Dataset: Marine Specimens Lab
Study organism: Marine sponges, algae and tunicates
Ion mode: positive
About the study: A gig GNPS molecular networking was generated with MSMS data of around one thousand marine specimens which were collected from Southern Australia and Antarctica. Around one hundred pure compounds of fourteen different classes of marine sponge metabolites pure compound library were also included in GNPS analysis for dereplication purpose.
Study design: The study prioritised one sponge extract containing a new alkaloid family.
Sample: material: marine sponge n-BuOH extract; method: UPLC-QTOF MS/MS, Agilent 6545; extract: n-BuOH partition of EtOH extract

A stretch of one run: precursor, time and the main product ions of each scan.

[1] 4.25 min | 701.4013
257.1129 <23>
258.1197 <3>
271.1655 <13>
273.1095 <100>
274.1119 <16>
287.1259 <4>
339.1902 <11>
340.1951 <4>
437.1932 <12>
438.1950 <3>

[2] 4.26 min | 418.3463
143.0880 <7>
157.0878 <31>
158.0914 <14>
171.1040 <5>
212.1423 <6>
213.1499 <100>
214.1539 <24>
362.2744 <7>
363.2867 <10>
418.3445 <54>

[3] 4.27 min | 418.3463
89.0581 <6>
105.0730 <5>
157.0877 <40>
158.0944 <7>
171.1021 <14>
212.1411 <8>
213.1519 <100>
214.1548 <25>
362.2814 <14>
418.3469 <62>

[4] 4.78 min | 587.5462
81.0682 <5>
133.0983 <6>
198.1297 <4>
260.2031 <7>
279.2065 <5>
328.2303 <7>
351.2876 <5>
567.3632 <8>
570.4973 <3>
587.5541 <100>

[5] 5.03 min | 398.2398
67.0528 <21>
105.0735 <22>
125.0615 <16>
134.1013 <16>
202.1256 <15>
222.1353 <11>
328.2554 <20>
340.2982 <12>
382.2038 <15>
398.2421 <100>

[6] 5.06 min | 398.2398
95.0864 <18>
109.0667 <19>
136.1077 <20>
145.1060 <45>
163.1398 <16>
169.1042 <25>
170.0940 <20>
258.1828 <25>
366.3114 <17>
398.2407 <100>

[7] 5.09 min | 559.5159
121.1071 <9>
222.1499 <5>
271.2057 <2>
444.3862 <2>
513.3575 <2>
517.1329 <1>
530.4011 <1>
532.4760 <4>
545.4797 <2>
559.5147 <100>

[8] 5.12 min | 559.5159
105.0692 <3>
121.0832 <5>
180.1318 <5>
249.1452 <4>
334.2403 <2>
352.2928 <10>
369.1229 <2>
457.2631 <4>
515.3192 <7>
559.5151 <100>

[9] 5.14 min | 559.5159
120.9846 <3>
215.0791 <8>
220.1277 <3>
280.1833 <4>
288.1509 <4>
348.3176 <4>
469.3076 <4>
514.2658 <3>
516.3221 <5>
559.5142 <100>

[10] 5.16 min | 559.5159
56.0480 <15>
85.0625 <5>
175.1132 <10>
228.1163 <5>
228.1840 <4>
245.1120 <8>
341.1905 <3>
458.2689 <5>
525.4294 <7>
559.5140 <100>

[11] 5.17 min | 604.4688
67.0392 <14>
85.0261 <13>
119.0821 <14>
123.0819 <13>
177.1127 <12>
370.2707 <100>
371.2776 <24>
384.2550 <19>
404.3227 <15>
604.4745 <38>

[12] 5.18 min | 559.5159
101.0711 <5>
123.1139 <13>
259.1431 <6>
298.0711 <6>
341.1781 <10>
343.1423 <7>
352.2798 <6>
517.3221 <8>
523.4180 <8>
559.5147 <100>

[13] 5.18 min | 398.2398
56.0558 <12>
91.0518 <8>
117.0494 <9>
132.0926 <17>
134.1006 <23>
135.1116 <15>
193.1014 <32>
215.1445 <9>
350.2969 <19>
398.2383 <100>

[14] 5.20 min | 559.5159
81.0287 <7>
154.1207 <4>
159.1199 <5>
280.2074 <8>
282.2249 <5>
330.2078 <5>
430.2354 <8>
469.3064 <7>
515.3107 <6>
559.5161 <100>

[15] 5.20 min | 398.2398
83.0832 <12>
95.0090 <22>
119.0835 <29>
136.0786 <9>
155.0846 <13>
165.0796 <4>
192.0988 <18>
193.1535 <19>
398.2424 <100>

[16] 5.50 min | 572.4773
73.0266 <3>
109.0982 <5>
163.1034 <8>
175.9591 <3>
179.1022 <3>
188.1020 <3>
331.1005 <3>
417.2400 <4>
528.3480 <3>
572.4822 <100>

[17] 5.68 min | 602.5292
163.0967 <12>
176.1384 <14>
240.1282 <16>
324.2621 <8>
370.2651 <11>
372.2172 <18>
544.4363 <8>
570.4949 <10>
573.4711 <9>
602.5244 <100>

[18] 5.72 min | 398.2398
70.0680 <11>
73.0281 <16>
138.1131 <18>
163.1507 <9>
193.1002 <14>
193.1697 <7>
293.3493 <13>
329.2241 <8>
340.1665 <13>
398.2388 <100>

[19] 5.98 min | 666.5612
59.0483 <13>
177.1502 <23>
180.9793 <11>
229.1721 <10>
257.1721 <12>
323.2190 <11>
396.2907 <15>
462.3354 <11>
462.3639 <16>
666.5583 <100>

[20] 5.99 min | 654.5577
59.0462 <11>
163.1377 <23>
242.2774 <5>
245.1781 <6>
432.3585 <24>
434.3801 <10>
580.7071 <8>
589.0705 <7>
596.5051 <12>
654.5559 <100>

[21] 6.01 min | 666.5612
87.0413 <19>
123.0824 <17>
177.1522 <14>
226.1570 <14>
228.1694 <13>
417.2545 <15>
446.3865 <17>
461.3554 <13>
624.3375 <12>
666.5624 <100>

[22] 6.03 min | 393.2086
69.0672 <24>
71.0859 <37>
77.0352 <35>
121.0504 <25>
134.0948 <32>
135.0676 <44>
202.1218 <26>
249.0247 <24>
326.2431 <76>
393.2103 <100>

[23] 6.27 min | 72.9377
55.9331 <100>
56.2214 <5>
56.9339 <27>

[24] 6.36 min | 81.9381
55.9339 <100>
55.9550 <10>
56.9427 <29>
65.9820 <11>
71.9283 <2>

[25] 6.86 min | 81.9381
52.9421 <8>
53.9378 <4>
55.9347 <100>
56.0481 <20>
56.9421 <9>
